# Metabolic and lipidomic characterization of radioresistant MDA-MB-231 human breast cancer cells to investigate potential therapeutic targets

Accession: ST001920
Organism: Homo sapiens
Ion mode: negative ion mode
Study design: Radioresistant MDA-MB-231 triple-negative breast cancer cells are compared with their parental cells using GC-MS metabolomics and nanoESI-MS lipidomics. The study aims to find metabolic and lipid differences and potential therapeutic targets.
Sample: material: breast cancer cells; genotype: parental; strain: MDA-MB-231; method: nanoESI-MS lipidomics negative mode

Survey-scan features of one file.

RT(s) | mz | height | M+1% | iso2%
92 | 889.9 | 2.8e3 | - | -
92 | 549.0 | 2.8e3 | - | -
92 | 1086.9 | 2.4e3 | - | -
92 | 861.6 | 4.1e3 | - | -
92 | 551.1 | 3.6e3 | - | -
92 | 508.5 | 3.4e3 | - | -
92 | 1042.4 | 2.9e3 | - | -
92 | 1063.5 | 2.9e3 | - | -
92 | 833.5 | 2.7e3 | - | -
93 | 595.2 | 5.9e3 | - | -
93 | 807.1 | 5.1e3 | - | -
93 | 611.8 | 4.7e3 | - | -
93 | 576.2 | 3.1e3 | - | -
93 | 588.0 | 5.5e3 | - | -
93 | 556.9 | 4.8e3 | - | -
93 | 596.4 | 4.3e3 | - | -
93 | 888.6 | 3.6e3 | - | -
93 | 615.5 | 3.4e3 | - | -
93 | 837.5 | 2.6e3 | - | -
93 | 523.2 | 2.5e3 | - | -
93 | 807.2 | 6.1e3 | - | -
93 | 1037.8 | 2.9e3 | - | -
93 | 718.6 | 5.3e3 | 65 | -
93 | 861.6 | 4.5e3 | 44 | -
93 | 552.2 | 3.9e3 | - | -
93 | 577.6 | 3.7e3 | - | -
93 | 889.6 | 3.6e3 | - | -
93 | 750.6 | 3.5e3 | - | -
93 | 569.1 | 3.3e3 | - | -
93 | 790.4 | 5.3e3 | - | -
93 | 808.9 | 4.4e3 | - | -
93 | 749.6 | 3.5e3 | - | -
93 | 508.2 | 2.6e3 | - | -
93 | 591.7 | 2.6e3 | - | -
93 | 591.0 | 3.5e3 | - | -
93 | 718.4 | 3.1e3 | - | -
93 | 632.2 | 3.0e3 | - | -
93 | 624.1 | 2.5e3 | - | -
93 | 588.0 | 6.4e3 | - | -
93 | 883.6 | 3.1e3 | - | -
93 | 722.6 | 2.6e3 | 55 | -
93 | 1041.4 | 3.6e3 | - | -
93 | 1039.3 | 3.5e3 | - | -
93 | 819.6 | 3.5e3 | - | -
93 | 1032.7 | 2.6e3 | 54 | -
93 | 1014.4 | 2.5e3 | - | -
94 | 588.4 | 3.9e3 | - | -
94 | 540.1 | 3.7e3 | - | -
94 | 805.6 | 3.6e3 | - | -
94 | 816.5 | 2.6e3 | - | -
94 | 775.8 | 2.6e3 | - | -
94 | 748.6 | 5.7e3 | - | -
94 | 560.0 | 5.4e3 | - | -
94 | 606.3 | 3.5e3 | - | -
94 | 1061.6 | 2.9e3 | - | -
94 | 604.9 | 2.5e3 | - | -
94 | 538.3 | 6.5e3 | - | -
94 | 610.1 | 6.3e3 | - | -
94 | 567.4 | 4.2e3 | - | -
94 | 1064.6 | 3.4e3 | - | -
94 | 508.4 | 3.3e3 | - | -
94 | 913.6 | 2.5e3 | - | -
94 | 595.9 | 4.1e3 | - | -
94 | 635.2 | 3.4e3 | - | -
94 | 837.5 | 2.9e3 | - | -
94 | 835.0 | 2.8e3 | - | -
94 | 773.4 | 2.5e3 | - | -
94 | 568.2 | 6.3e3 | - | -
94 | 565.8 | 5.9e3 | - | -
94 | 615.9 | 5.6e3 | - | -
94 | 533.1 | 3.6e3 | - | -
94 | 631.1 | 3.2e3 | - | -
94 | 1037.8 | 2.8e3 | - | -
94 | 622.3 | 2.5e3 | - | -
94 | 557.0 | 5.0e3 | - | -
94 | 538.9 | 6.7e3 | 46 | -
94 | 758.1 | 5.8e3 | - | -
94 | 616.2 | 5.1e3 | - | -
94 | 611.8 | 4.7e3 | - | -
94 | 888.6 | 4.2e3 | - | -
94 | 1066.3 | 3.7e3 | - | -
94 | 757.4 | 3.3e3 | - | -
94 | 833.2 | 3.2e3 | - | -
94 | 552.2 | 3.0e3 | 47 | -
94 | 750.6 | 2.9e3 | - | -
94 | 507.0 | 2.8e3 | - | -
94 | 1035.4 | 2.5e3 | - | -
94 | 890.5 | 2.4e3 | - | -
94 | 784.2 | 5.1e3 | - | -
94 | 626.2 | 2.6e3 | - | -
94 | 581.8 | 2.4e3 | - | -
95 | 886.6 | 6.0e3 | - | -
95 | 578.0 | 5.5e3 | - | -
95 | 1064.8 | 3.2e3 | - | -
95 | 600.0 | 3.1e3 | - | -
95 | 783.6 | 2.7e3 | - | -
95 | 551.4 | 2.7e3 | - | -
95 | 758.8 | 4.0e3 | - | -
95 | 810.5 | 3.7e3 | - | -
95 | 1040.5 | 3.7e3 | 86 | -
